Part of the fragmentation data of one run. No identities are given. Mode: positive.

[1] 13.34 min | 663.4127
| m/e | Rel. Int. |
| ---: | ---: |
| 439.2008 | 319 |
| 440.2155 | 61 |
| 495.2645 | 999 |
| 496.2697 | 305 |
| 497.2661 | 84 |
| 551.3284 | 677 |
| 552.3334 | 147 |
| 553.3362 | 64 |
| 607.3864 | 324 |
| 608.3899 | 123 |

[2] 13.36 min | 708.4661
| m/e | Rel. Int. |
| ---: | ---: |
| 439.2006 | 103 |
| 495.2628 | 851 |
| 496.2700 | 217 |
| 551.3284 | 999 |
| 552.3295 | 340 |
| 607.3913 | 579 |
| 608.3911 | 259 |
| 663.4521 | 518 |
| 664.4534 | 167 |
| 665.4670 | 103 |

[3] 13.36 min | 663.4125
| m/e | Rel. Int. |
| ---: | ---: |
| 383.1379 | 114 |
| 439.2008 | 327 |
| 440.2059 | 114 |
| 495.2653 | 999 |
| 496.2694 | 302 |
| 497.2745 | 65 |
| 551.3276 | 651 |
| 552.3318 | 199 |
| 607.3875 | 274 |
| 608.3925 | 121 |

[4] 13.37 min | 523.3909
| m/e | Rel. Int. |
| ---: | ---: |
| 219.0805 | 69 |
| 219.1736 | 999 |
| 220.1898 | 58 |
| 221.1948 | 67 |
| 222.9564 | 59 |
| 262.2154 | 142 |
| 276.2319 | 188 |
| 305.2583 | 240 |
| 393.1403 | 79 |
| 491.4755 | 50 |

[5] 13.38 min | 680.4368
| m/e | Rel. Int. |
| ---: | ---: |
| 439.2039 | 212 |
| 495.2652 | 999 |
| 496.2677 | 295 |
| 497.2722 | 67 |
| 551.3279 | 856 |
| 552.3312 | 290 |
| 607.3907 | 608 |
| 608.3940 | 236 |
| 663.4544 | 330 |
| 664.4531 | 141 |

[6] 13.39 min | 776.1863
| m/e | Rel. Int. |
| ---: | ---: |
| 223.0624 | 306 |
| 285.0061 | 167 |
| 299.0616 | 484 |
| 300.0606 | 161 |
| 355.0703 | 999 |
| 356.0710 | 218 |
| 359.0279 | 298 |
| 371.0989 | 342 |
| 373.0842 | 162 |
| 429.0869 | 208 |

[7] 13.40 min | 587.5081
| m/e | Rel. Int. |
| ---: | ---: |
| 198.9975 | 767 |
| 211.0946 | 837 |
| 253.1442 | 817 |
| 324.1586 | 787 |
| 325.1534 | 868 |
| 352.2122 | 807 |
| 371.1905 | 928 |
| 429.3165 | 999 |
| 532.4785 | 787 |
| 585.5540 | 767 |

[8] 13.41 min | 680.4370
| m/e | Rel. Int. |
| ---: | ---: |
| 439.2036 | 293 |
| 440.2079 | 61 |
| 495.2656 | 999 |
| 496.2702 | 313 |
| 551.3294 | 898 |
| 552.3309 | 332 |
| 607.3914 | 752 |
| 608.3941 | 267 |
| 663.4526 | 421 |
| 664.4573 | 194 |

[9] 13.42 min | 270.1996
| m/e | Rel. Int. |
| ---: | ---: |
| 98.0599 | 61 |
| 126.0911 | 155 |
| 140.1059 | 67 |
| 141.1123 | 78 |
| 167.1185 | 104 |
| 168.1019 | 289 |
| 180.1504 | 60 |
| 207.1460 | 225 |
| 225.1588 | 999 |
| 226.1448 | 338 |

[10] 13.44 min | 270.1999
| m/e | Rel. Int. |
| ---: | ---: |
| 98.0614 | 178 |
| 126.0910 | 61 |
| 140.1054 | 199 |
| 167.1167 | 171 |
| 168.1013 | 329 |
| 169.0841 | 70 |
| 207.1493 | 184 |
| 224.1275 | 73 |
| 225.1583 | 999 |
| 226.1463 | 181 |

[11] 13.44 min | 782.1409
| m/e | Rel. Int. |
| ---: | ---: |
| 223.0637 | 346 |
| 225.0579 | 303 |
| 299.0609 | 528 |
| 300.0596 | 403 |
| 301.0575 | 490 |
| 355.0699 | 872 |
| 356.0704 | 675 |
| 357.0660 | 999 |
| 358.0668 | 334 |
| 361.0266 | 712 |

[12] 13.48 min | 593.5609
| m/e | Rel. Int. |
| ---: | ---: |
| 195.1386 | 32 |
| 281.2868 | 32 |
| 299.3044 | 31 |
| 309.3239 | 179 |
| 310.3110 | 999 |
| 311.3140 | 303 |
| 327.3387 | 333 |
| 328.3382 | 72 |
| 335.2131 | 41 |
| 455.2082 | 29 |

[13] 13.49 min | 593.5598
| m/e | Rel. Int. |
| ---: | ---: |
| 95.0904 | 39 |
| 164.0808 | 40 |
| 208.2239 | 33 |
| 309.3262 | 183 |
| 310.3088 | 999 |
| 311.3162 | 220 |
| 327.3370 | 122 |
| 328.3433 | 57 |
| 355.3599 | 38 |
| 591.3778 | 37 |

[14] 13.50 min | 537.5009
| m/e | Rel. Int. |
| ---: | ---: |
| 101.0638 | 77 |
| 254.2491 | 60 |
| 281.1021 | 63 |
| 281.2933 | 121 |
| 282.2799 | 999 |
| 283.2793 | 178 |
| 299.3050 | 316 |
| 300.3095 | 55 |
| 307.1158 | 73 |
| 363.1768 | 63 |

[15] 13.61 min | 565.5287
| m/e | Rel. Int. |
| ---: | ---: |
| 221.1503 | 133 |
| 223.0887 | 119 |
| 281.2948 | 122 |
| 282.2787 | 789 |
| 283.2784 | 157 |
| 299.3046 | 324 |
| 309.3295 | 183 |
| 310.3120 | 999 |
| 311.3134 | 111 |
| 327.3393 | 135 |

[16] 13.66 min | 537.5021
| m/e | Rel. Int. |
| ---: | ---: |
| 111.0670 | 70 |
| 168.0806 | 72 |
| 281.2943 | 220 |
| 282.2768 | 999 |
| 283.2832 | 333 |
| 299.3088 | 229 |
| 310.3124 | 83 |
| 351.1727 | 67 |
| 423.1256 | 78 |
| 480.2976 | 67 |

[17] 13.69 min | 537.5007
| m/e | Rel. Int. |
| ---: | ---: |
| 123.0802 | 90 |
| 281.3015 | 253 |
| 282.1751 | 65 |
| 282.2794 | 999 |
| 283.2836 | 174 |
| 299.3075 | 169 |
| 310.3115 | 74 |
| 319.2195 | 61 |
| 350.2010 | 61 |
| 387.2663 | 85 |

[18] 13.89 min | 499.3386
| m/e | Rel. Int. |
| ---: | ---: |
| 209.1141 | 96 |
| 212.0259 | 90 |
| 231.0314 | 66 |
| 237.1094 | 97 |
| 255.0235 | 85 |
| 271.1600 | 128 |
| 271.1808 | 117 |
| 273.1787 | 999 |
| 274.1766 | 149 |
| 497.2632 | 96 |

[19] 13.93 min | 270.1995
| m/e | Rel. Int. |
| ---: | ---: |
| 122.0955 | 104 |
| 140.1053 | 212 |
| 167.1216 | 119 |
| 168.1031 | 230 |
| 169.0873 | 56 |
| 207.1439 | 150 |
| 224.1292 | 151 |
| 225.1592 | 999 |
| 226.1430 | 274 |
| 226.1678 | 197 |

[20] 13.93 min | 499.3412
| m/e | Rel. Int. |
| ---: | ---: |
| 97.0648 | 85 |
| 120.0899 | 70 |
| 133.0857 | 77 |
| 142.9984 | 68 |
| 233.0732 | 72 |
| 271.1573 | 72 |
| 272.1661 | 78 |
| 273.1786 | 999 |
| 274.1854 | 384 |
| 291.1923 | 75 |

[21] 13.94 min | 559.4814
| m/e | Rel. Int. |
| ---: | ---: |
| 123.0391 | 75 |
| 181.0789 | 74 |
| 270.0027 | 79 |
| 271.1741 | 79 |
| 273.1799 | 999 |
| 274.1816 | 245 |
| 284.1046 | 77 |
| 294.9981 | 74 |
| 499.3782 | 264 |
| 557.4373 | 82 |

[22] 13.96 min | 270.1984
| m/e | Rel. Int. |
| ---: | ---: |
| 98.0598 | 86 |
| 126.0884 | 409 |
| 140.1087 | 338 |
| 167.1182 | 283 |
| 168.1019 | 422 |
| 207.1485 | 305 |
| 208.1525 | 168 |
| 225.1577 | 999 |
| 226.1407 | 313 |
| 231.1190 | 122 |

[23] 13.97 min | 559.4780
| m/e | Rel. Int. |
| ---: | ---: |
| 143.0433 | 109 |
| 179.0688 | 144 |
| 271.1624 | 251 |
| 273.1768 | 999 |
| 274.1798 | 347 |
| 289.0488 | 104 |
| 301.2267 | 125 |
| 377.2578 | 106 |
| 499.3738 | 382 |
| 500.3681 | 150 |

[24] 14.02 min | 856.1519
| m/e | Rel. Int. |
| ---: | ---: |
| 287.0053 | 404 |
| 299.0582 | 474 |
| 300.0590 | 322 |
| 355.0692 | 999 |
| 356.0730 | 700 |
| 357.0689 | 874 |
| 358.0662 | 501 |
| 359.0303 | 335 |
| 361.0242 | 459 |
| 372.1028 | 376 |

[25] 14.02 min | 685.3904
| m/e | Rel. Int. |
| ---: | ---: |
| 226.1450 | 405 |
| 253.1081 | 450 |
| 283.1354 | 409 |
| 289.1303 | 429 |
| 303.0227 | 458 |
| 315.1643 | 595 |
| 499.3751 | 999 |
| 559.5139 | 421 |
| 615.5859 | 524 |
| 619.5049 | 438 |

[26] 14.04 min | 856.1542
| m/e | Rel. Int. |
| ---: | ---: |
| 223.0647 | 430 |
| 285.0095 | 296 |
| 300.0594 | 475 |
| 301.0592 | 467 |
| 355.0656 | 999 |
| 356.0727 | 388 |
| 357.0644 | 783 |
| 358.0727 | 352 |
| 360.0264 | 338 |
| 361.0296 | 356 |

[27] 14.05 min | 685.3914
| m/e | Rel. Int. |
| ---: | ---: |
| 101.0716 | 811 |
| 223.0673 | 749 |
| 225.0406 | 652 |
| 239.0931 | 775 |
| 251.0281 | 724 |
| 291.1968 | 602 |
| 299.2308 | 775 |
| 315.1542 | 999 |
| 682.4543 | 612 |
| 683.4406 | 652 |

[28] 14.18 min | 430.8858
| m/e | Rel. Int. |
| ---: | ---: |
| 145.0988 | 80 |
| 156.9845 | 64 |
| 158.9639 | 999 |
| 159.9666 | 62 |
| 161.0154 | 75 |
| 226.9517 | 301 |
| 279.1571 | 63 |
| 429.2248 | 64 |
| 429.2778 | 160 |
| 429.3759 | 61 |

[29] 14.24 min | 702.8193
| m/e | Rel. Int. |
| ---: | ---: |
| 158.9633 | 221 |
| 226.9507 | 999 |
| 227.9548 | 34 |
| 294.9377 | 49 |
| 362.9269 | 153 |
| 430.9119 | 52 |

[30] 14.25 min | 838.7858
| m/e | Rel. Int. |
| ---: | ---: |
| 158.9636 | 74 |
| 226.9512 | 999 |
| 227.9542 | 22 |
| 294.9362 | 114 |
| 362.9265 | 413 |
| 363.9280 | 30 |
| 430.9139 | 313 |
| 431.9149 | 31 |
| 498.9002 | 66 |
| 566.8879 | 41 |

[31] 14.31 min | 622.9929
| m/e | Rel. Int. |
| ---: | ---: |
| 331.9524 | 128 |
| 393.9707 | 204 |
| 413.9736 | 141 |
| 415.9703 | 154 |
| 455.9865 | 125 |
| 475.9896 | 278 |
| 477.9885 | 414 |
| 540.0054 | 999 |
| 541.0011 | 106 |
| 558.0147 | 379 |

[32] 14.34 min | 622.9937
| m/e | Rel. Int. |
| ---: | ---: |
| 349.9615 | 112 |
| 393.9693 | 276 |
| 413.9784 | 197 |
| 415.9711 | 159 |
| 455.9875 | 298 |
| 475.9929 | 332 |
| 477.9872 | 432 |
| 540.0042 | 999 |
| 541.0018 | 187 |
| 558.0148 | 344 |

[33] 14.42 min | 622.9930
| m/e | Rel. Int. |
| ---: | ---: |
| 331.9537 | 129 |
| 393.9688 | 242 |
| 413.9739 | 145 |
| 415.9730 | 149 |
| 455.9886 | 276 |
| 457.9808 | 87 |
| 475.9980 | 184 |
| 477.9861 | 290 |
| 540.0045 | 999 |
| 558.0164 | 309 |

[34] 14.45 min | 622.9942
| m/e | Rel. Int. |
| ---: | ---: |
| 331.9537 | 182 |
| 393.9707 | 348 |
| 413.9806 | 193 |
| 415.9756 | 146 |
| 455.9855 | 222 |
| 475.9922 | 259 |
| 477.9889 | 582 |
| 540.0045 | 999 |
| 541.0099 | 122 |
| 558.0153 | 410 |

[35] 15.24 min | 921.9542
| m/e | Rel. Int. |
| ---: | ---: |
| 301.1473 | 610 |
| 552.8856 | 394 |
| 565.9499 | 522 |
| 622.0259 | 999 |
| 644.0251 | 517 |
| 715.7056 | 374 |
| 753.7939 | 399 |
| 789.6790 | 404 |
| 807.0706 | 556 |
| 832.8403 | 374 |

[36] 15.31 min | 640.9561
| m/e | Rel. Int. |
| ---: | ---: |
| 290.7321 | 419 |
| 314.9053 | 429 |
| 328.0030 | 419 |
| 397.0549 | 497 |
| 400.8489 | 539 |
| 449.3660 | 580 |
| 485.6810 | 466 |
| 542.3934 | 419 |
| 602.0221 | 999 |
| 619.9901 | 528 |

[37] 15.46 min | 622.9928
| m/e | Rel. Int. |
| ---: | ---: |
| 331.9531 | 122 |
| 393.9697 | 219 |
| 413.9768 | 122 |
| 415.9713 | 163 |
| 455.9858 | 170 |
| 475.9940 | 226 |
| 477.9873 | 356 |
| 540.0049 | 999 |
| 541.0090 | 153 |
| 558.0161 | 353 |

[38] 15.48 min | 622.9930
| m/e | Rel. Int. |
| ---: | ---: |
| 331.9537 | 146 |
| 393.9697 | 278 |
| 413.9767 | 173 |
| 415.9707 | 126 |
| 455.9861 | 245 |
| 475.9936 | 263 |
| 477.9875 | 430 |
| 540.0063 | 999 |
| 541.0082 | 147 |
| 558.0182 | 410 |

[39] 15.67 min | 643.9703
| m/e | Rel. Int. |
| ---: | ---: |
| 168.0008 | 410 |
| 383.9367 | 401 |
| 387.8026 | 410 |
| 458.1342 | 441 |
| 460.0913 | 378 |
| 523.3954 | 445 |
| 526.8545 | 445 |
| 550.1783 | 405 |
| 582.0207 | 626 |
| 602.0123 | 999 |

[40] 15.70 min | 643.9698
| m/e | Rel. Int. |
| ---: | ---: |
| 176.0607 | 357 |
| 186.9647 | 413 |
| 240.1240 | 357 |
| 402.7652 | 345 |
| 447.1573 | 375 |
| 538.0118 | 340 |
| 558.0276 | 345 |
| 562.0173 | 435 |
| 601.9789 | 362 |
| 602.0237 | 999 |

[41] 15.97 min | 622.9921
| m/e | Rel. Int. |
| ---: | ---: |
| 331.9530 | 130 |
| 393.9688 | 232 |
| 413.9757 | 146 |
| 415.9705 | 141 |
| 455.9854 | 205 |
| 475.9936 | 232 |
| 477.9893 | 343 |
| 540.0059 | 999 |
| 541.0079 | 138 |
| 558.0155 | 355 |

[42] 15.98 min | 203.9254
| m/e | Rel. Int. |
| ---: | ---: |
| 109.0114 | 260 |
| 149.9061 | 619 |
| 159.9689 | 221 |
| 166.9446 | 272 |
| 167.9161 | 999 |
| 177.9118 | 302 |
| 184.9654 | 243 |
| 185.9265 | 697 |
| 186.0519 | 196 |
| 201.9417 | 392 |

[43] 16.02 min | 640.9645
| m/e | Rel. Int. |
| ---: | ---: |
| 268.1577 | 340 |
| 305.1346 | 332 |
| 440.9075 | 410 |
| 466.9656 | 385 |
| 469.8348 | 332 |
| 482.3629 | 299 |
| 509.7367 | 299 |
| 517.9836 | 348 |
| 539.7593 | 291 |
| 602.0190 | 999 |

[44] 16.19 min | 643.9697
| m/e | Rel. Int. |
| ---: | ---: |
| 246.9857 | 289 |
| 309.1573 | 381 |
| 331.9509 | 289 |
| 411.8317 | 348 |
| 433.7671 | 318 |
| 455.9724 | 389 |
| 476.7139 | 296 |
| 517.7709 | 329 |
| 582.0044 | 433 |
| 602.0346 | 999 |

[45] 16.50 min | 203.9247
| m/e | Rel. Int. |
| ---: | ---: |
| 110.0593 | 335 |
| 150.9110 | 515 |
| 165.9211 | 338 |
| 167.9168 | 754 |
| 168.9257 | 482 |
| 177.9202 | 314 |
| 184.9592 | 362 |
| 185.9280 | 928 |
| 186.9407 | 999 |
| 201.9416 | 374 |

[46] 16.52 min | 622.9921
| m/e | Rel. Int. |
| ---: | ---: |
| 331.9540 | 122 |
| 393.9695 | 203 |
| 413.9760 | 153 |
| 415.9730 | 136 |
| 455.9870 | 212 |
| 475.9930 | 249 |
| 477.9885 | 355 |
| 540.0061 | 999 |
| 541.0077 | 109 |
| 558.0174 | 347 |

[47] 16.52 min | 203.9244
| m/e | Rel. Int. |
| ---: | ---: |
| 113.9625 | 282 |
| 151.9632 | 236 |
| 167.9167 | 404 |
| 168.9213 | 404 |
| 168.9491 | 229 |
| 177.9150 | 315 |
| 184.9574 | 582 |
| 185.9256 | 999 |
| 186.9207 | 417 |
| 187.9241 | 244 |

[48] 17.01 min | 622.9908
| m/e | Rel. Int. |
| ---: | ---: |
| 331.9538 | 127 |
| 393.9694 | 293 |
| 413.9762 | 161 |
| 415.9710 | 163 |
| 455.9867 | 191 |
| 475.9930 | 222 |
| 477.9894 | 415 |
| 540.0056 | 999 |
| 541.0096 | 110 |
| 558.0162 | 362 |

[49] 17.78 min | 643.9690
| m/e | Rel. Int. |
| ---: | ---: |
| 373.9612 | 488 |
| 447.9226 | 542 |
| 455.8697 | 415 |
| 526.7701 | 776 |
| 602.0304 | 999 |

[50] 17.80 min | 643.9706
| m/e | Rel. Int. |
| ---: | ---: |
| 287.9901 | 999 |
| 339.1505 | 766 |
| 528.9212 | 859 |

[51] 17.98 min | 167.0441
| m/e | Rel. Int. |
| ---: | ---: |
| 114.9994 | 69 |
| 118.9946 | 47 |
| 133.0150 | 187 |
| 135.0108 | 131 |
| 137.1086 | 47 |
| 149.0430 | 92 |
| 150.9936 | 53 |
| 151.0231 | 999 |
| 152.0241 | 65 |
| 153.0230 | 71 |

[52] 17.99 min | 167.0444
| m/e | Rel. Int. |
| ---: | ---: |
| 103.0554 | 89 |
| 115.0074 | 61 |
| 133.0142 | 360 |
| 135.0101 | 61 |
| 138.9866 | 40 |
| 149.0455 | 43 |
| 150.0441 | 52 |
| 151.0238 | 999 |
| 151.0881 | 51 |
| 152.0260 | 135 |

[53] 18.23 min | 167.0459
| m/e | Rel. Int. |
| ---: | ---: |
| 120.0837 | 263 |
| 131.0687 | 173 |
| 151.0210 | 999 |
| 153.0237 | 389 |

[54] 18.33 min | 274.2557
| m/e | Rel. Int. |
| ---: | ---: |
| 133.1018 | 91 |
| 158.0753 | 107 |
| 200.1063 | 126 |
| 214.2409 | 120 |
| 228.1205 | 108 |
| 230.2462 | 114 |
| 241.9627 | 96 |
| 246.9924 | 88 |
| 256.2645 | 999 |
| 257.2665 | 133 |

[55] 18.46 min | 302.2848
| m/e | Rel. Int. |
| ---: | ---: |
| 106.0879 | 999 |
| 114.0647 | 379 |
| 129.0510 | 321 |
| 155.1141 | 303 |
| 173.0864 | 332 |
| 193.1204 | 339 |
| 203.1498 | 558 |
| 209.0670 | 324 |
| 239.1300 | 339 |
| 284.2925 | 770 |

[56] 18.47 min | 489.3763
| m/e | Rel. Int. |
| ---: | ---: |
| 136.0784 | 71 |
| 175.0218 | 61 |
| 246.1271 | 61 |
| 333.0870 | 60 |
| 426.3282 | 75 |
| 427.2315 | 81 |
| 427.3449 | 84 |
| 444.3474 | 999 |
| 445.3517 | 321 |
| 446.3406 | 201 |

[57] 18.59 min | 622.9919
| m/e | Rel. Int. |
| ---: | ---: |
| 331.9529 | 119 |
| 393.9693 | 227 |
| 413.9777 | 192 |
| 415.9707 | 115 |
| 455.9864 | 214 |
| 475.9942 | 206 |
| 477.9875 | 415 |
| 540.0048 | 999 |
| 541.0087 | 125 |
| 558.0167 | 286 |

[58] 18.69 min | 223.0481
| m/e | Rel. Int. |
| ---: | ---: |
| 125.0610 | 302 |
| 149.1038 | 400 |
| 165.0229 | 256 |
| 165.9730 | 305 |
| 178.1063 | 332 |
| 191.9955 | 279 |
| 207.0329 | 999 |
| 209.0066 | 385 |
| 210.0066 | 663 |

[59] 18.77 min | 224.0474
| m/e | Rel. Int. |
| ---: | ---: |
| 121.1009 | 325 |
| 140.0703 | 429 |
| 145.0853 | 348 |
| 164.1210 | 356 |
| 165.0198 | 387 |
| 169.0289 | 429 |
| 187.9655 | 440 |
| 207.0307 | 999 |
| 209.0164 | 831 |
| 210.0193 | 520 |

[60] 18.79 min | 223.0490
| m/e | Rel. Int. |
| ---: | ---: |
| 95.0879 | 595 |
| 120.0538 | 624 |
| 129.0762 | 470 |
| 136.0509 | 714 |
| 150.9601 | 613 |
| 164.9968 | 589 |
| 190.9843 | 476 |
| 191.0069 | 404 |
| 207.0361 | 696 |
| 209.0120 | 999 |

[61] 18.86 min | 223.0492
| m/e | Rel. Int. |
| ---: | ---: |
| 95.0888 | 579 |
| 119.0477 | 412 |
| 136.0865 | 372 |
| 178.9669 | 442 |
| 181.0898 | 631 |
| 190.9999 | 614 |
| 205.0851 | 430 |
| 207.0330 | 999 |
| 209.0099 | 784 |
| 210.0063 | 539 |

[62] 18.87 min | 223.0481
| m/e | Rel. Int. |
| ---: | ---: |
| 97.0726 | 205 |
| 135.0787 | 166 |
| 165.0221 | 300 |
| 168.0822 | 155 |
| 169.0305 | 300 |
| 190.9978 | 999 |
| 192.0013 | 166 |
| 196.9704 | 239 |
| 199.9871 | 166 |
| 207.0307 | 709 |

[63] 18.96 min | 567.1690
| m/e | Rel. Int. |
| ---: | ---: |
| 195.0986 | 132 |
| 249.1523 | 138 |
| 281.2906 | 132 |
| 282.2786 | 857 |
| 299.3037 | 262 |
| 310.3082 | 999 |
| 311.3112 | 195 |
| 477.2144 | 172 |
| 478.2183 | 157 |
| 521.1908 | 170 |

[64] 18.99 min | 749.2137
| m/e | Rel. Int. |
| ---: | ---: |
| 165.1665 | 367 |
| 181.0825 | 360 |
| 199.0885 | 342 |
| 200.8234 | 437 |
| 281.1739 | 345 |
| 385.1379 | 330 |
| 512.2752 | 330 |
| 613.2580 | 495 |
| 659.2765 | 999 |
| 660.2572 | 574 |

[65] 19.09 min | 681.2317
| m/e | Rel. Int. |
| ---: | ---: |
| 140.0673 | 119 |
| 173.0841 | 169 |
| 237.1064 | 125 |
| 319.2210 | 122 |
| 363.0778 | 116 |
| 545.2661 | 134 |
| 589.3134 | 134 |
| 591.2773 | 999 |
| 592.2763 | 226 |
| 635.2751 | 221 |

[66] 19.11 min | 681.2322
| m/e | Rel. Int. |
| ---: | ---: |
| 179.0677 | 513 |
| 199.1573 | 516 |
| 219.0990 | 409 |
| 275.1553 | 399 |
| 365.1545 | 396 |
| 591.2784 | 999 |
| 592.2971 | 556 |
| 635.2609 | 888 |
| 677.4394 | 489 |
| 679.4672 | 583 |

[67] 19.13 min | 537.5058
| m/e | Rel. Int. |
| ---: | ---: |
| 249.1162 | 59 |
| 281.2925 | 273 |
| 282.2782 | 999 |
| 283.0327 | 57 |
| 283.2807 | 320 |
| 299.3039 | 284 |
| 300.0588 | 59 |
| 310.3082 | 63 |
| 364.3545 | 61 |
| 461.2699 | 120 |

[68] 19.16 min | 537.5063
| m/e | Rel. Int. |
| ---: | ---: |
| 97.0695 | 112 |
| 170.0572 | 65 |
| 254.2539 | 161 |
| 281.0539 | 89 |
| 281.2987 | 63 |
| 282.2774 | 999 |
| 283.2831 | 201 |
| 284.2887 | 83 |
| 299.3120 | 162 |
| 310.3140 | 69 |

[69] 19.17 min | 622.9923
| m/e | Rel. Int. |
| ---: | ---: |
| 331.9502 | 129 |
| 393.9682 | 176 |
| 413.9767 | 145 |
| 415.9709 | 110 |
| 455.9866 | 174 |
| 475.9930 | 219 |
| 477.9892 | 385 |
| 540.0053 | 999 |
| 541.0104 | 156 |
| 558.0145 | 331 |

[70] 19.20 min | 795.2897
| m/e | Rel. Int. |
| ---: | ---: |
| 164.0800 | 709 |
| 223.0660 | 999 |
| 231.1344 | 632 |
| 271.0706 | 664 |
| 337.1031 | 625 |
| 469.1987 | 825 |
| 593.3550 | 773 |
| 660.3572 | 812 |
| 705.3571 | 644 |
| 749.3158 | 935 |

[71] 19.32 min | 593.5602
| m/e | Rel. Int. |
| ---: | ---: |
| 123.0365 | 63 |
| 165.0911 | 48 |
| 207.1030 | 57 |
| 282.2792 | 75 |
| 291.0852 | 49 |
| 309.3295 | 116 |
| 310.3093 | 999 |
| 311.3100 | 314 |
| 327.3374 | 373 |
| 328.3429 | 57 |

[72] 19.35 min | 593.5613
| m/e | Rel. Int. |
| ---: | ---: |
| 125.0247 | 56 |
| 210.1828 | 43 |
| 226.9598 | 49 |
| 247.1292 | 43 |
| 309.3247 | 232 |
| 310.3063 | 999 |
| 311.3121 | 187 |
| 312.3159 | 61 |
| 327.3379 | 362 |
| 577.1228 | 47 |

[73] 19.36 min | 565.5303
| m/e | Rel. Int. |
| ---: | ---: |
| 265.1387 | 77 |
| 281.2980 | 177 |
| 282.2765 | 999 |
| 283.2800 | 350 |
| 299.3036 | 172 |
| 300.3087 | 107 |
| 309.3260 | 174 |
| 310.3104 | 815 |
| 311.3087 | 157 |
| 327.3362 | 148 |

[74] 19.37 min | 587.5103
| m/e | Rel. Int. |
| ---: | ---: |
| 97.0980 | 516 |
| 167.0844 | 474 |
| 171.1078 | 460 |
| 177.1153 | 418 |
| 218.0161 | 469 |
| 254.8252 | 460 |
| 295.1548 | 478 |
| 405.2906 | 441 |
| 521.0918 | 422 |
| 558.0118 | 999 |

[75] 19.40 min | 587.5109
| m/e | Rel. Int. |
| ---: | ---: |
| 191.0702 | 575 |
| 197.0324 | 631 |
| 235.1208 | 631 |
| 283.2830 | 999 |
| 311.1456 | 768 |
| 313.1606 | 662 |
| 319.2267 | 606 |
| 322.1518 | 706 |
| 333.2056 | 606 |
| 585.2982 | 780 |

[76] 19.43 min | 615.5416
| m/e | Rel. Int. |
| ---: | ---: |
| 123.0392 | 954 |
| 132.9847 | 753 |
| 301.1360 | 727 |
| 304.0804 | 707 |
| 319.2271 | 999 |
| 346.2429 | 590 |
| 377.0899 | 610 |
| 559.5146 | 921 |
| 613.3494 | 954 |
| 613.5578 | 753 |

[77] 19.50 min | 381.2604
| m/e | Rel. Int. |
| ---: | ---: |
| 112.0741 | 544 |
| 180.0952 | 342 |
| 225.1578 | 374 |
| 234.1136 | 432 |
| 235.1231 | 289 |
| 291.1669 | 632 |
| 292.1691 | 595 |
| 293.1871 | 211 |
| 336.2270 | 999 |
| 337.2307 | 501 |

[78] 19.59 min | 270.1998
| m/e | Rel. Int. |
| ---: | ---: |
| 98.0583 | 249 |
| 138.0932 | 161 |
| 140.1051 | 203 |
| 167.1181 | 315 |
| 168.0992 | 415 |
| 175.0855 | 85 |
| 207.1493 | 274 |
| 208.1543 | 119 |
| 225.1583 | 999 |
| 226.1414 | 166 |

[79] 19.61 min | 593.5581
| m/e | Rel. Int. |
| ---: | ---: |
| 239.1197 | 50 |
| 281.1328 | 40 |
| 291.1173 | 41 |
| 299.0632 | 39 |
| 309.3265 | 170 |
| 310.3096 | 999 |
| 311.3099 | 228 |
| 327.3349 | 186 |
| 328.3420 | 58 |
| 591.4537 | 41 |

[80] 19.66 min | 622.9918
| m/e | Rel. Int. |
| ---: | ---: |
| 331.9522 | 115 |
| 393.9705 | 272 |
| 413.9787 | 181 |
| 415.9726 | 165 |
| 455.9878 | 153 |
| 475.9974 | 297 |
| 477.9904 | 280 |
| 540.0042 | 999 |
| 541.0118 | 151 |
| 558.0144 | 376 |

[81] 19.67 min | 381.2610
| m/e | Rel. Int. |
| ---: | ---: |
| 126.0857 | 263 |
| 180.1025 | 185 |
| 206.1181 | 302 |
| 234.1126 | 352 |
| 235.1248 | 171 |
| 236.1269 | 277 |
| 264.1391 | 172 |
| 291.1700 | 661 |
| 336.2289 | 999 |
| 337.2283 | 288 |

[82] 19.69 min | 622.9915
| m/e | Rel. Int. |
| ---: | ---: |
| 331.9506 | 144 |
| 351.9592 | 120 |
| 393.9700 | 229 |
| 413.9771 | 149 |
| 415.9717 | 172 |
| 455.9876 | 270 |
| 475.9947 | 246 |
| 477.9889 | 426 |
| 540.0056 | 999 |
| 558.0163 | 386 |

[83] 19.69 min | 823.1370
| m/e | Rel. Int. |
| ---: | ---: |
| 283.1075 | 74 |
| 293.1357 | 77 |
| 293.2104 | 91 |
| 341.1523 | 138 |
| 475.2959 | 122 |
| 554.0098 | 999 |
| 555.0051 | 127 |
| 686.0926 | 101 |
| 806.1571 | 243 |
| 819.3951 | 97 |

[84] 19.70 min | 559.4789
| m/e | Rel. Int. |
| ---: | ---: |
| 123.0412 | 922 |
| 223.0890 | 837 |
| 251.1279 | 999 |
| 270.1202 | 888 |
| 270.9710 | 785 |
| 296.3017 | 939 |
| 380.2900 | 931 |
| 415.2592 | 854 |
| 427.2503 | 880 |
| 557.4772 | 760 |

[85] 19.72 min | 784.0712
| m/e | Rel. Int. |
| ---: | ---: |
| 99.0445 | 768 |
| 123.0360 | 755 |
| 233.1728 | 737 |
| 286.1632 | 999 |
| 287.1670 | 681 |
| 293.1398 | 762 |
| 334.9409 | 662 |
| 554.0002 | 731 |
| 555.0092 | 712 |
| 782.4939 | 843 |

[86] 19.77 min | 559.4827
| m/e | Rel. Int. |
| ---: | ---: |
| 95.0844 | 875 |
| 99.0472 | 751 |
| 109.1143 | 797 |
| 110.1103 | 999 |
| 130.1622 | 653 |
| 163.0693 | 686 |
| 305.2387 | 640 |
| 319.2232 | 862 |
| 427.3643 | 771 |
| 502.2296 | 764 |

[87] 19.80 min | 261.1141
| m/e | Rel. Int. |
| ---: | ---: |
| 125.0951 | 999 |
| 130.0658 | 845 |
| 167.0485 | 872 |
| 167.0703 | 781 |
| 198.1148 | 745 |
| 215.1529 | 690 |
| 216.1167 | 745 |
| 252.1251 | 672 |
| 257.8328 | 681 |
| 259.1295 | 690 |

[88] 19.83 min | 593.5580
| m/e | Rel. Int. |
| ---: | ---: |
| 121.0598 | 37 |
| 123.0395 | 53 |
| 198.0786 | 31 |
| 239.0109 | 33 |
| 282.2884 | 29 |
| 309.3257 | 132 |
| 310.3089 | 999 |
| 311.3130 | 187 |
| 314.1036 | 30 |
| 327.3360 | 195 |

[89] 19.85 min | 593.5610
| m/e | Rel. Int. |
| ---: | ---: |
| 205.0478 | 42 |
| 281.3011 | 40 |
| 285.0099 | 50 |
| 309.1266 | 42 |
| 309.3233 | 195 |
| 309.3712 | 47 |
| 310.3096 | 999 |
| 311.3124 | 251 |
| 323.1456 | 43 |
| 327.3343 | 226 |

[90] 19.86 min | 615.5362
| m/e | Rel. Int. |
| ---: | ---: |
| 138.0506 | 484 |
| 162.9059 | 505 |
| 165.0910 | 526 |
| 181.1563 | 505 |
| 197.0762 | 635 |
| 235.1368 | 520 |
| 281.1766 | 484 |
| 351.1790 | 999 |
| 411.7543 | 520 |
| 595.3223 | 577 |

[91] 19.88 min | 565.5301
| m/e | Rel. Int. |
| ---: | ---: |
| 281.2946 | 183 |
| 282.2795 | 999 |
| 283.2781 | 121 |
| 299.3055 | 175 |
| 309.3212 | 133 |
| 310.3094 | 850 |
| 311.3133 | 245 |
| 312.3128 | 60 |
| 327.3334 | 180 |
| 328.3344 | 68 |

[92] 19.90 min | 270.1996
| m/e | Rel. Int. |
| ---: | ---: |
| 126.0910 | 112 |
| 140.1062 | 166 |
| 167.1168 | 140 |
| 168.0997 | 316 |
| 169.0894 | 48 |
| 180.1178 | 39 |
| 207.1454 | 126 |
| 225.1598 | 999 |
| 226.1448 | 88 |
| 226.1626 | 117 |

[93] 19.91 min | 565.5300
| m/e | Rel. Int. |
| ---: | ---: |
| 281.2946 | 319 |
| 282.2778 | 821 |
| 283.2820 | 196 |
| 299.3062 | 185 |
| 300.3072 | 109 |
| 309.3288 | 206 |
| 310.3090 | 999 |
| 311.3132 | 256 |
| 312.3192 | 102 |
| 327.3363 | 156 |

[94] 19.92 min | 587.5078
| m/e | Rel. Int. |
| ---: | ---: |
| 123.0145 | 999 |
| 256.8266 | 713 |
| 261.1631 | 746 |
| 281.0398 | 599 |
| 305.2459 | 973 |
| 494.0009 | 680 |
| 514.3669 | 660 |
| 531.4060 | 673 |
| 548.6155 | 613 |
| 585.4038 | 660 |

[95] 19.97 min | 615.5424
| m/e | Rel. Int. |
| ---: | ---: |
| 109.1044 | 864 |
| 181.0787 | 679 |
| 191.1120 | 775 |
| 195.0935 | 973 |
| 217.1044 | 909 |
| 247.0905 | 653 |
| 253.1059 | 698 |
| 473.3955 | 666 |
| 559.5050 | 999 |
| 613.5379 | 896 |

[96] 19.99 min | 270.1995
| m/e | Rel. Int. |
| ---: | ---: |
| 126.0919 | 54 |
| 140.1099 | 136 |
| 141.1107 | 80 |
| 167.1191 | 101 |
| 168.1032 | 407 |
| 169.0822 | 94 |
| 207.1476 | 206 |
| 211.0943 | 55 |
| 225.1588 | 999 |
| 226.1419 | 179 |

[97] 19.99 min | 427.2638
| m/e | Rel. Int. |
| ---: | ---: |
| 107.0815 | 74 |
| 176.0598 | 77 |
| 195.1000 | 137 |
| 207.0960 | 78 |
| 298.1647 | 311 |
| 299.1757 | 155 |
| 381.2733 | 79 |
| 382.2334 | 183 |
| 383.2385 | 88 |
| 425.2888 | 999 |

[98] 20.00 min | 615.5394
| m/e | Rel. Int. |
| ---: | ---: |
| 123.0441 | 310 |
| 147.0041 | 267 |
| 193.0825 | 338 |
| 226.9512 | 399 |
| 278.0405 | 254 |
| 279.1292 | 361 |
| 308.1173 | 254 |
| 559.1103 | 257 |
| 559.5193 | 999 |
| 560.1216 | 277 |

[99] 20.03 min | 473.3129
| m/e | Rel. Int. |
| ---: | ---: |
| 109.0650 | 368 |
| 123.1093 | 290 |
| 148.0364 | 229 |
| 226.9543 | 280 |
| 251.1274 | 285 |
| 359.1886 | 246 |
| 375.2917 | 290 |
| 415.0619 | 221 |
| 470.3265 | 236 |
| 471.3209 | 999 |

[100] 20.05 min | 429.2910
| m/e | Rel. Int. |
| ---: | ---: |
| 164.9948 | 280 |
| 182.1269 | 289 |
| 185.0109 | 305 |
| 196.8675 | 275 |
| 209.0788 | 376 |
| 298.1654 | 305 |
| 299.1677 | 637 |
| 382.2323 | 300 |
| 411.2532 | 297 |
| 427.3028 | 999 |

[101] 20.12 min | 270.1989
| m/e | Rel. Int. |
| ---: | ---: |
| 98.0619 | 63 |
| 121.1154 | 56 |
| 140.1057 | 156 |
| 167.1174 | 128 |
| 168.1014 | 304 |
| 169.0826 | 64 |
| 207.1546 | 240 |
| 225.1589 | 999 |
| 226.1437 | 133 |
| 226.1633 | 157 |

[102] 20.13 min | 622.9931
| m/e | Rel. Int. |
| ---: | ---: |
| 216.9196 | 286 |
| 226.9501 | 428 |
| 351.9662 | 143 |
| 393.9719 | 187 |
| 415.9731 | 198 |
| 455.9904 | 151 |
| 475.9939 | 206 |
| 477.9884 | 267 |
| 540.0067 | 999 |
| 558.0095 | 262 |

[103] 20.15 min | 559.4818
| m/e | Rel. Int. |
| ---: | ---: |
| 158.9637 | 552 |
| 216.9232 | 739 |
| 218.9168 | 255 |
| 226.9499 | 999 |
| 229.0090 | 110 |
| 251.0341 | 258 |
| 252.0405 | 136 |
| 359.2220 | 118 |
| 501.2908 | 104 |
| 557.4845 | 131 |

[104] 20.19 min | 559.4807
| m/e | Rel. Int. |
| ---: | ---: |
| 108.9855 | 127 |
| 131.0024 | 137 |
| 158.9642 | 594 |
| 216.9219 | 999 |
| 218.9173 | 333 |
| 226.9488 | 645 |
| 251.0222 | 138 |
| 356.0934 | 101 |
| 451.2412 | 110 |
| 515.3158 | 123 |

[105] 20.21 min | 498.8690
| m/e | Rel. Int. |
| ---: | ---: |
| 140.0054 | 48 |
| 158.9631 | 999 |
| 160.9710 | 108 |
| 203.1056 | 42 |
| 226.9515 | 534 |
| 235.1332 | 46 |
| 249.0681 | 68 |
| 253.0961 | 42 |
| 451.2607 | 130 |
| 496.4590 | 44 |

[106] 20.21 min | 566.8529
| m/e | Rel. Int. |
| ---: | ---: |
| 158.9625 | 590 |
| 226.9498 | 999 |
| 251.0292 | 49 |
| 281.2903 | 159 |
| 282.2792 | 703 |
| 299.3059 | 226 |
| 309.3211 | 125 |
| 310.3094 | 631 |
| 311.3124 | 198 |
| 327.3383 | 102 |

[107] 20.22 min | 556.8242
| m/e | Rel. Int. |
| ---: | ---: |
| 158.9631 | 577 |
| 175.0331 | 96 |
| 216.9221 | 709 |
| 218.9184 | 120 |
| 223.0612 | 82 |
| 226.9507 | 999 |
| 352.8966 | 78 |
| 356.0680 | 69 |
| 554.3736 | 545 |
| 554.8759 | 518 |

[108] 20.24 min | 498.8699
| m/e | Rel. Int. |
| ---: | ---: |
| 150.0949 | 56 |
| 158.9631 | 999 |
| 226.9524 | 645 |
| 227.0217 | 104 |
| 237.1041 | 52 |
| 245.1120 | 42 |
| 251.0246 | 55 |
| 451.2528 | 76 |
| 496.5724 | 44 |
| 497.2690 | 58 |

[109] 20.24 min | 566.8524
| m/e | Rel. Int. |
| ---: | ---: |
| 158.9624 | 693 |
| 226.9500 | 999 |
| 281.2961 | 67 |
| 282.2765 | 632 |
| 283.2802 | 170 |
| 299.3027 | 96 |
| 309.3291 | 95 |
| 310.3077 | 641 |
| 311.3074 | 152 |
| 327.3373 | 65 |

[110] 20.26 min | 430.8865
| m/e | Rel. Int. |
| ---: | ---: |
| 158.9625 | 999 |
| 159.9671 | 63 |
| 177.0678 | 39 |
| 226.9492 | 562 |
| 293.1321 | 46 |
| 313.1591 | 48 |
| 316.2292 | 43 |
| 365.1129 | 54 |
| 428.3051 | 120 |
| 429.3204 | 113 |

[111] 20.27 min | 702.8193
| m/e | Rel. Int. |
| ---: | ---: |
| 158.9637 | 240 |
| 216.9215 | 36 |
| 218.9148 | 23 |
| 226.9501 | 999 |
| 227.9520 | 49 |
| 294.9339 | 56 |
| 362.9220 | 228 |
| 430.9033 | 44 |
| 588.5504 | 24 |
| 699.4889 | 24 |

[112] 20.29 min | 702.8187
| m/e | Rel. Int. |
| ---: | ---: |
| 158.9645 | 233 |
| 226.9503 | 999 |
| 227.9553 | 24 |
| 228.9540 | 20 |
| 251.0298 | 27 |
| 294.9328 | 37 |
| 362.9251 | 168 |
| 430.9126 | 90 |
| 698.9838 | 26 |

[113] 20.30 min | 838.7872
| m/e | Rel. Int. |
| ---: | ---: |
| 158.9660 | 72 |
| 216.9213 | 39 |
| 226.9522 | 999 |
| 227.9541 | 83 |
| 294.9381 | 62 |
| 362.9235 | 323 |
| 377.2444 | 28 |
| 430.9149 | 288 |
| 498.9004 | 91 |
| 566.8965 | 29 |

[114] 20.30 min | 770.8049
| m/e | Rel. Int. |
| ---: | ---: |
| 158.9632 | 150 |
| 200.9557 | 22 |
| 226.9499 | 999 |
| 227.9535 | 51 |
| 228.9518 | 23 |
| 294.9378 | 33 |
| 362.9255 | 286 |
| 377.2440 | 29 |
| 430.9158 | 172 |
| 566.8835 | 20 |

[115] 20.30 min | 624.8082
| m/e | Rel. Int. |
| ---: | ---: |
| 158.9657 | 134 |
| 216.9233 | 136 |
| 218.9177 | 65 |
| 226.9502 | 295 |
| 475.9958 | 35 |
| 477.9859 | 39 |
| 540.0109 | 108 |
| 621.9661 | 32 |
| 622.0278 | 999 |
| 623.0339 | 182 |

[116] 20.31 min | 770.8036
| m/e | Rel. Int. |
| ---: | ---: |
| 158.9640 | 196 |
| 226.9511 | 999 |
| 227.9580 | 33 |
| 294.9383 | 56 |
| 362.9260 | 227 |
| 420.8870 | 29 |
| 430.9105 | 100 |
| 498.8947 | 24 |

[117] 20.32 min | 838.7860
| m/e | Rel. Int. |
| ---: | ---: |
| 158.9639 | 105 |
| 226.9505 | 999 |
| 227.9560 | 40 |
| 228.9523 | 28 |
| 251.0302 | 28 |
| 294.9387 | 111 |
| 362.9252 | 504 |
| 430.9141 | 328 |
| 498.9011 | 66 |
| 566.8822 | 31 |

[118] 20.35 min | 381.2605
| m/e | Rel. Int. |
| ---: | ---: |
| 112.0746 | 100 |
| 126.0930 | 121 |
| 206.1163 | 109 |
| 225.1590 | 123 |
| 234.1105 | 364 |
| 236.1270 | 185 |
| 291.1690 | 818 |
| 292.1723 | 181 |
| 336.2262 | 999 |
| 337.2312 | 270 |

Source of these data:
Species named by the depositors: Colostethus panamansis
MS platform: maXis
Medium: R2A broth
Setting: dorsal skin
Extract: ethyl acetate
Project: 3D molecular cartography of the Panamanian rocket frog Colostethus panamansis (Dendrobatidae)
